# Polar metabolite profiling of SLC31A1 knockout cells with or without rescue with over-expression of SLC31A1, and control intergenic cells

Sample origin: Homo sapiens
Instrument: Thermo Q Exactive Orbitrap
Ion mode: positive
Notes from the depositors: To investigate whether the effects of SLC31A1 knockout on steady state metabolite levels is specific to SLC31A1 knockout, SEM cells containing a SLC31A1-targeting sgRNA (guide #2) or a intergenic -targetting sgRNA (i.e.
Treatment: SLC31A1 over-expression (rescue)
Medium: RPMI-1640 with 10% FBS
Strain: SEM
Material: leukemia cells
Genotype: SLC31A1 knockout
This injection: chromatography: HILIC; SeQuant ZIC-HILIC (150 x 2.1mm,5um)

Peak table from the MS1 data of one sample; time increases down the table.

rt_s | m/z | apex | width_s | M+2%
221 | 146.069 | 3.3e5 | 16 | -
221 | 353.129 | 2.4e5 | 14 | -
221 | 736.576 | 2.2e5 | 32 | -
221 | 470.900 | 1.9e5 | 30 | -
221 | 184.181 | 1.6e5 | 11 | -
222 | 868.888 | 6.4e5 | 17 | 34
222 | 133.072 | 3.6e5 | 19 | -
222 | 114.068 | 3.4e5 | 13 | -
222 | 113.067 | 3.4e5 | 14 | -
222 | 235.238 | 2.5e5 | 13 | -
222 | 118.118 | 1.7e5 | 10 | -
224 | 86.096 | 7.0e5 | 24 | -
224 | 440.943 | 6.3e5 | 19 | -
224 | 573.016 | 5.4e5 | 19 | -
224 | 100.112 | 4.7e5 | 32 | -
224 | 251.082 | 3.4e5 | 35 | -
224 | 847.908 | 2.6e5 | 24 | -
224 | 158.075 | 2.6e5 | 13 | -
224 | 563.026 | 2.6e5 | 10 | -
224 | 750.543 | 2.2e5 | 19 | -
224 | 657.048 | 2.2e5 | 25 | -
224 | 802.631 | 1.7e5 | 21 | -
224 | 114.055 | 1.6e5 | 51 | -
226 | 482.906 | 1.9e6 | 25 | 17
226 | 134.060 | 3.2e5 | 14 | -
226 | 121.040 | 2.8e5 | 33 | -
227 | 152.070 | 1.9e6 | 17 | -
227 | 523.956 | 3.7e5 | 32 | -
227 | 123.075 | 2.7e5 | 17 | -
227 | 151.061 | 1.8e5 | 13 | -
227 | 105.042 | 1.6e5 | 22 | -
229 | 157.072 | 2.4e6 | 29 | -
229 | 331.147 | 7.6e5 | 24 | -
229 | 846.906 | 6.3e5 | 25 | -
229 | 186.076 | 3.9e5 | 41 | -
229 | 100.052 | 2.2e5 | 11 | -
229 | 99.052 | 1.9e5 | 10 | -
229 | 450.901 | 1.7e5 | 17 | -
229 | 198.112 | 1.6e5 | 19 | -
230 | 229.104 | 2.0e6 | 41 | -
230 | 168.065 | 1.3e6 | 19 | -
230 | 129.066 | 1.1e6 | 19 | -
230 | 135.066 | 4.1e5 | 35 | -
230 | 385.049 | 3.3e5 | 37 | -
230 | 144.078 | 2.4e5 | 14 | -
230 | 115.039 | 2.3e5 | 17 | -
230 | 143.076 | 2.1e5 | 13 | -
232 | 381.021 | 4.1e5 | 27 | -
232 | 172.206 | 2.0e5 | 22 | -
234 | 150.055 | 9.7e5 | 17 | -
234 | 369.003 | 4.0e5 | 37 | -
234 | 213.087 | 2.0e5 | 56 | -
234 | 595.957 | 1.9e5 | 29 | -
234 | 491.960 | 1.6e5 | 17 | -
235 | 477.950 | 1.9e6 | 44 | 16
235 | 119.081 | 1.6e6 | 13 | -
235 | 128.118 | 1.2e6 | 10 | -
235 | 284.070 | 7.6e5 | 24 | -
235 | 115.123 | 5.5e5 | 104 | -
235 | 173.092 | 5.3e5 | 32 | -
235 | 446.011 | 3.4e5 | 38 | -
235 | 445.953 | 3.3e5 | 43 | -
235 | 102.128 | 3.0e5 | 117 | -
235 | 553.044 | 2.8e5 | 21 | -
235 | 445.936 | 1.5e5 | 40 | -
237 | 85.040 | 4.4e5 | 46 | -
237 | 229.082 | 3.5e5 | 25 | -
237 | 338.019 | 2.4e5 | 41 | -
237 | 174.099 | 2.2e5 | 24 | -
237 | 208.097 | 2.2e5 | 56 | -
237 | 254.175 | 1.8e5 | 33 | -
237 | 235.913 | 1.7e5 | 52 | -
237 | 159.194 | 1.6e5 | 17 | -
238 | 150.112 | 1.0e6 | 30 | -
238 | 309.127 | 9.3e5 | 67 | -
238 | 268.104 | 7.6e5 | 22 | -
238 | 410.941 | 6.7e5 | 52 | -
238 | 191.067 | 4.8e5 | 22 | -
238 | 217.082 | 4.3e5 | 22 | -
240 | 474.009 | 1.6e6 | 30 | 17
240 | 157.097 | 1.1e6 | 32 | -
240 | 150.076 | 9.0e5 | 32 | -
240 | 115.050 | 5.5e5 | 16 | -
240 | 197.128 | 4.8e5 | 25 | -
241 | 158.190 | 1.3e6 | 22 | -
241 | 103.050 | 9.3e5 | 16 | -
241 | 449.969 | 3.6e5 | 52 | -
241 | 625.077 | 2.1e5 | 27 | -
241 | 154.050 | 1.7e5 | 22 | -
243 | 445.946 | 3.4e5 | 54 | -
243 | 241.150 | 1.9e5 | 33 | -
243 | 289.137 | 1.5e5 | 30 | -
245 | 200.103 | 1.6e5 | 25 | -
246 | 149.082 | 2.0e6 | 6 | -
246 | 190.107 | 2.0e6 | 158 | -
246 | 193.108 | 1.9e6 | 6 | -
246 | 139.098 | 1.8e6 | 6 | -
246 | 179.093 | 1.8e6 | 6 | -
246 | 150.103 | 1.8e6 | 6 | -
246 | 138.103 | 1.8e6 | 6 | -
246 | 155.093 | 1.7e6 | 6 | -
246 | 168.113 | 1.7e6 | 6 | -
246 | 127.087 | 1.6e6 | 6 | -
246 | 181.108 | 1.6e6 | 6 | -
246 | 175.098 | 1.6e6 | 6 | -
246 | 165.113 | 1.5e6 | 6 | -
246 | 169.108 | 1.4e6 | 6 | -
246 | 177.113 | 1.4e6 | 6 | -
246 | 123.066 | 1.4e6 | 6 | -
246 | 194.104 | 1.4e6 | 8 | -
246 | 167.093 | 1.3e6 | 6 | -
246 | 178.109 | 1.3e6 | 6 | -
246 | 234.134 | 1.2e6 | 59 | -
246 | 202.108 | 1.2e6 | 6 | -
246 | 148.087 | 1.2e6 | 6 | -
246 | 164.093 | 1.2e6 | 6 | -
246 | 207.124 | 1.2e6 | 6 | -
246 | 836.916 | 1.2e6 | 6 | -
246 | 241.064 | 1.2e6 | 10 | -
246 | 206.104 | 1.1e6 | 8 | -
246 | 127.039 | 1.1e6 | 6 | -
246 | 170.092 | 1.1e6 | 6 | -
246 | 289.092 | 1.1e6 | 6 | -
246 | 232.119 | 1.1e6 | 8 | -
246 | 208.119 | 1.1e6 | 8 | -
246 | 139.087 | 1.0e6 | 6 | -
246 | 205.108 | 1.0e6 | 6 | -
246 | 164.082 | 9.6e5 | 6 | -
246 | 215.103 | 9.6e5 | 40 | -
246 | 156.077 | 9.4e5 | 16 | -
246 | 217.119 | 9.4e5 | 10 | -
246 | 165.077 | 9.4e5 | 6 | -
246 | 197.103 | 9.0e5 | 8 | -
246 | 188.093 | 9.0e5 | 6 | -
246 | 176.092 | 8.9e5 | 6 | -
246 | 195.124 | 8.9e5 | 6 | -
246 | 309.065 | 8.8e5 | 8 | -
246 | 129.102 | 8.7e5 | 8 | -
246 | 180.113 | 8.5e5 | 11 | -
246 | 191.093 | 8.3e5 | 6 | -
246 | 218.103 | 8.1e5 | 8 | -
246 | 216.124 | 8.0e5 | 6 | -
246 | 189.113 | 7.8e5 | 6 | -
246 | 184.108 | 7.7e5 | 6 | -
246 | 238.180 | 7.3e5 | 21 | -
246 | 178.097 | 7.2e5 | 8 | -
246 | 144.113 | 7.2e5 | 8 | -
246 | 162.102 | 7.0e5 | 16 | -
246 | 209.103 | 7.0e5 | 6 | -
246 | 131.081 | 6.9e5 | 6 | -
246 | 187.098 | 6.8e5 | 13 | -
246 | 161.082 | 6.7e5 | 5 | -
246 | 245.114 | 6.5e5 | 6 | -
246 | 168.077 | 6.4e5 | 6 | -
246 | 274.201 | 6.3e5 | 11 | -
246 | 192.126 | 6.3e5 | 10 | -
246 | 142.097 | 6.2e5 | 6 | -
246 | 113.082 | 6.2e5 | 11 | -
246 | 195.088 | 6.0e5 | 11 | -
246 | 117.066 | 5.8e5 | 8 | -
246 | 153.077 | 5.7e5 | 6 | -
246 | 141.077 | 5.7e5 | 6 | -
246 | 145.097 | 5.7e5 | 6 | -
246 | 214.108 | 5.4e5 | 11 | -
246 | 791.968 | 5.3e5 | 13 | -
246 | 203.103 | 5.2e5 | 27 | -
246 | 392.073 | 5.1e5 | 10 | -
246 | 196.108 | 4.9e5 | 8 | -
246 | 244.119 | 4.9e5 | 10 | -
246 | 196.120 | 4.9e5 | 6 | -
246 | 123.092 | 4.9e5 | 14 | -
246 | 124.050 | 4.8e5 | 10 | -
246 | 228.124 | 4.2e5 | 6 | -
246 | 141.102 | 4.2e5 | 5 | -
246 | 210.087 | 4.0e5 | 113 | -
246 | 257.113 | 4.0e5 | 17 | -
246 | 121.076 | 3.9e5 | 8 | -
246 | 142.061 | 3.8e5 | 10 | -
246 | 204.087 | 3.5e5 | 8 | -
246 | 194.092 | 3.5e5 | 8 | -
246 | 108.056 | 3.5e5 | 6 | -
246 | 183.076 | 3.4e5 | 124 | -
246 | 127.098 | 3.4e5 | 21 | -
246 | 234.098 | 3.1e5 | 17 | -
246 | 221.115 | 3.1e5 | 8 | -
246 | 101.107 | 2.8e5 | 13 | -
246 | 257.150 | 2.7e5 | 14 | -
246 | 216.087 | 2.6e5 | 13 | -
246 | 144.077 | 2.5e5 | 13 | -
246 | 251.114 | 2.1e5 | 22 | -
246 | 349.031 | 2.1e5 | 19 | -
246 | 242.114 | 2.1e5 | 62 | -
246 | 197.092 | 1.9e5 | 38 | -
246 | 436.062 | 1.9e5 | 52 | -
248 | 112.050 | 1.1e6 | 17 | -
248 | 469.202 | 3.9e5 | 38 | -
248 | 428.951 | 1.6e5 | 38 | -
249 | 259.115 | 4.2e5 | 25 | -
249 | 95.024 | 1.8e5 | 13 | -
251 | 113.034 | 4.0e5 | 16 | -
253 | 217.104 | 2.3e6 | 27 | -
253 | 180.086 | 1.3e6 | 35 | -
253 | 448.977 | 1.1e6 | 54 | -
253 | 180.077 | 8.7e5 | 19 | -
253 | 147.087 | 5.7e5 | 17 | -
253 | 188.078 | 3.2e5 | 25 | -
253 | 75.055 | 2.9e5 | 17 | -
253 | 184.097 | 1.9e5 | 67 | -
253 | 161.056 | 1.9e5 | 19 | -
253 | 842.953 | 1.6e5 | 30 | -
254 | 222.079 | 5.8e5 | 49 | -
254 | 249.130 | 5.8e5 | 25 | -
254 | 138.055 | 3.6e5 | 16 | -
254 | 134.117 | 3.4e5 | 29 | -
254 | 159.088 | 2.4e5 | 21 | -
254 | 326.152 | 1.8e5 | 10 | -
256 | 74.060 | 7.5e5 | 24 | -
256 | 140.107 | 6.0e5 | 17 | -
256 | 228.093 | 5.4e5 | 40 | -
256 | 230.066 | 4.5e5 | 41 | -
257 | 335.106 | 2.4e6 | 75 | -
257 | 161.038 | 6.0e5 | 14 | -
259 | 143.027 | 8.6e5 | 14 | -
259 | 107.060 | 2.8e5 | 25 | -
261 | 481.048 | 2.0e6 | 6 | -
261 | 221.121 | 1.5e6 | 91 | -
261 | 158.038 | 2.9e5 | 13 | -
261 | 241.027 | 2.6e5 | 11 | -
261 | 290.123 | 2.1e5 | 22 | -
262 | 336.023 | 2.4e6 | 86 | -
262 | 174.076 | 3.9e5 | 56 | -
264 | 257.077 | 1.0e6 | 56 | -
264 | 137.059 | 4.3e5 | 13 | -
264 | 158.064 | 4.0e5 | 41 | -
264 | 146.117 | 3.6e5 | 29 | -
264 | 262.201 | 2.2e5 | 14 | -
264 | 895.941 | 1.7e5 | 41 | -
265 | 85.076 | 1.4e6 | 8 | -
265 | 103.087 | 6.1e5 | 11 | -
265 | 338.342 | 5.5e5 | 70 | -
265 | 179.081 | 1.8e5 | 25 | -
267 | 170.117 | 6.7e5 | 5 | -
267 | 112.039 | 3.9e5 | 17 | -
267 | 187.071 | 2.6e5 | 17 | -
267 | 168.149 | 2.1e5 | 81 | -
267 | 160.043 | 1.9e5 | 51 | -
267 | 216.087 | 1.8e5 | 11 | -
268 | 101.071 | 2.5e6 | 6 | -
268 | 140.082 | 2.2e6 | 6 | -
268 | 111.092 | 2.0e6 | 6 | -
268 | 151.098 | 1.9e6 | 6 | -
268 | 218.139 | 1.9e6 | 33 | -
268 | 113.071 | 1.8e6 | 6 | -
268 | 168.011 | 1.7e6 | 78 | -
268 | 136.087 | 1.6e6 | 6 | -
268 | 154.097 | 1.5e6 | 6 | -
268 | 163.098 | 1.5e6 | 6 | -
268 | 319.020 | 1.2e6 | 32 | -
268 | 274.201 | 1.0e6 | 10 | -
268 | 179.093 | 9.9e5 | 6 | -
268 | 164.092 | 9.7e5 | 24 | -
268 | 127.087 | 9.6e5 | 6 | -
268 | 150.102 | 9.0e5 | 6 | -
268 | 123.066 | 8.9e5 | 6 | -
268 | 165.113 | 8.9e5 | 6 | -
268 | 118.123 | 8.7e5 | 6 | -
268 | 232.154 | 8.5e5 | 6 | -
268 | 193.108 | 8.4e5 | 6 | -
268 | 169.108 | 8.1e5 | 6 | -
268 | 138.103 | 8.0e5 | 6 | -
268 | 181.108 | 7.7e5 | 6 | -
268 | 791.967 | 7.7e5 | 8 | -
268 | 155.093 | 7.7e5 | 5 | -
268 | 167.093 | 7.5e5 | 6 | -
268 | 309.065 | 7.5e5 | 10 | -
268 | 168.113 | 7.2e5 | 6 | -
268 | 148.087 | 7.0e5 | 6 | -
268 | 102.066 | 6.9e5 | 6 | -
268 | 178.109 | 6.5e5 | 8 | -
268 | 228.159 | 6.4e5 | 6 | -
268 | 241.064 | 6.4e5 | 8 | -
268 | 170.092 | 6.4e5 | 6 | -
268 | 199.983 | 6.3e5 | 84 | -
268 | 206.104 | 6.1e5 | 6 | -
268 | 177.113 | 5.8e5 | 6 | -
268 | 194.104 | 5.7e5 | 8 | -
268 | 419.965 | 5.7e5 | 114 | -
268 | 127.039 | 5.3e5 | 8 | -
268 | 304.051 | 5.3e5 | 100 | -
268 | 364.990 | 5.2e5 | 6 | -
268 | 117.066 | 5.1e5 | 8 | -
268 | 141.113 | 4.9e5 | 24 | -
268 | 335.015 | 4.7e5 | 6 | -
268 | 188.093 | 4.7e5 | 6 | -
268 | 392.073 | 4.6e5 | 11 | -
268 | 144.113 | 4.4e5 | 6 | -
268 | 836.916 | 4.4e5 | 6 | -
268 | 141.077 | 4.4e5 | 10 | -
268 | 351.010 | 4.3e5 | 70 | -
268 | 398.977 | 4.3e5 | 6 | -
268 | 218.103 | 4.2e5 | 16 | -
268 | 131.081 | 4.1e5 | 6 | -
268 | 195.124 | 4.0e5 | 10 | -
268 | 153.077 | 4.0e5 | 8 | -
268 | 216.124 | 3.6e5 | 10 | -
268 | 183.124 | 3.3e5 | 8 | -
268 | 116.082 | 2.9e5 | 10 | -
268 | 183.088 | 2.8e5 | 10 | -
268 | 233.114 | 2.5e5 | 16 | -
268 | 363.028 | 2.5e5 | 46 | -
268 | 229.119 | 2.5e5 | 19 | -
268 | 367.005 | 2.5e5 | 22 | -
268 | 245.113 | 2.3e5 | 10 | -
268 | 127.098 | 2.0e5 | 33 | -
268 | 123.092 | 2.0e5 | 22 | -
268 | 200.092 | 1.9e5 | 19 | -
268 | 119.089 | 1.8e5 | 70 | -
268 | 169.097 | 1.7e5 | 27 | -
268 | 293.041 | 1.6e5 | 17 | -
270 | 841.950 | 2.8e5 | 43 | -
272 | 184.206 | 2.4e5 | 46 | -
273 | 520.509 | 8.5e5 | 22 | -
273 | 457.201 | 5.5e5 | 32 | -
273 | 247.115 | 3.0e5 | 21 | -
275 | 115.086 | 6.4e5 | 17 | -
275 | 246.114 | 4.2e5 | 73 | -
275 | 219.142 | 2.7e5 | 27 | -
275 | 114.063 | 2.4e5 | 14 | -
275 | 166.072 | 2.2e5 | 17 | -
275 | 117.080 | 1.9e5 | 10 | -
275 | 129.060 | 1.6e5 | 6 | -
276 | 115.063 | 4.5e5 | 17 | -
278 | 118.082 | 3.5e5 | 16 | -
278 | 155.062 | 3.3e5 | 17 | -
278 | 114.069 | 2.1e5 | 17 | -
280 | 114.070 | 3.2e5 | 16 | -
280 | 117.089 | 2.2e5 | 16 | -
280 | 130.063 | 2.2e5 | 14 | -
280 | 233.039 | 1.8e5 | 13 | -
280 | 82.052 | 1.6e5 | 16 | -
283 | 208.119 | 2.4e5 | 13 | -
284 | 241.155 | 1.1e6 | 33 | -
284 | 124.076 | 2.3e5 | 13 | -
284 | 258.170 | 2.2e5 | 24 | -
284 | 414.029 | 2.1e5 | 24 | -
286 | 201.087 | 2.4e6 | 49 | -
286 | 491.983 | 5.5e5 | 92 | -
286 | 352.018 | 2.1e5 | 76 | -
288 | 481.048 | 1.2e6 | 8 | -
288 | 414.035 | 2.9e5 | 25 | -
289 | 869.945 | 4.5e5 | 92 | -
291 | 103.054 | 8.1e5 | 8 | -
291 | 166.077 | 2.4e5 | 29 | -
291 | 187.108 | 2.3e5 | 25 | -
292 | 108.044 | 3.2e5 | 17 | -
294 | 176.104 | 2.5e5 | 29 | -
297 | 176.120 | 3.1e5 | 22 | -
297 | 129.099 | 1.6e5 | 17 | -
299 | 107.049 | 2.9e5 | 22 | -
299 | 192.138 | 2.2e5 | 19 | -
300 | 162.076 | 1.2e6 | 57 | -
300 | 144.081 | 5.9e5 | 24 | -
300 | 140.079 | 5.6e5 | 22 | -
300 | 200.176 | 3.7e5 | 13 | -
300 | 178.118 | 3.2e5 | 24 | -
302 | 217.140 | 6.7e5 | 25 | -
302 | 131.049 | 5.7e5 | 22 | -
302 | 190.086 | 5.2e5 | 24 | -
302 | 812.978 | 5.0e5 | 51 | -
302 | 176.107 | 4.7e5 | 19 | -
302 | 176.121 | 4.5e5 | 22 | -
302 | 120.077 | 3.0e5 | 16 | -
302 | 167.083 | 3.0e5 | 19 | -
302 | 120.085 | 2.9e5 | 22 | -
302 | 129.109 | 2.3e5 | 22 | -
303 | 103.054 | 1.9e6 | 14 | -
303 | 118.065 | 1.5e6 | 24 | -
303 | 207.113 | 7.0e5 | 24 | -
303 | 149.060 | 6.5e5 | 24 | -
303 | 158.090 | 5.6e5 | 21 | -
303 | 166.079 | 5.3e5 | 22 | -
303 | 199.116 | 5.3e5 | 19 | -
303 | 166.080 | 4.7e5 | 22 | -
303 | 114.073 | 4.1e5 | 19 | -
303 | 174.107 | 1.9e5 | 22 | -
305 | 417.004 | 7.4e5 | 60 | -
305 | 124.085 | 6.8e5 | 17 | -
305 | 152.107 | 6.4e5 | 22 | -
305 | 169.084 | 2.9e5 | 27 | -
305 | 120.086 | 2.7e5 | 19 | -
305 | 110.078 | 1.5e5 | 17 | -
308 | 129.110 | 2.4e5 | 13 | -
308 | 158.125 | 2.2e5 | 10 | -
310 | 152.082 | 1.0e6 | 17 | -
310 | 120.102 | 5.0e5 | 11 | -
310 | 195.076 | 3.0e5 | 22 | -
310 | 143.045 | 1.7e5 | 16 | -
311 | 118.086 | 1.4e6 | 14 | -
311 | 137.082 | 9.7e5 | 6 | -
311 | 163.098 | 7.6e5 | 6 | -
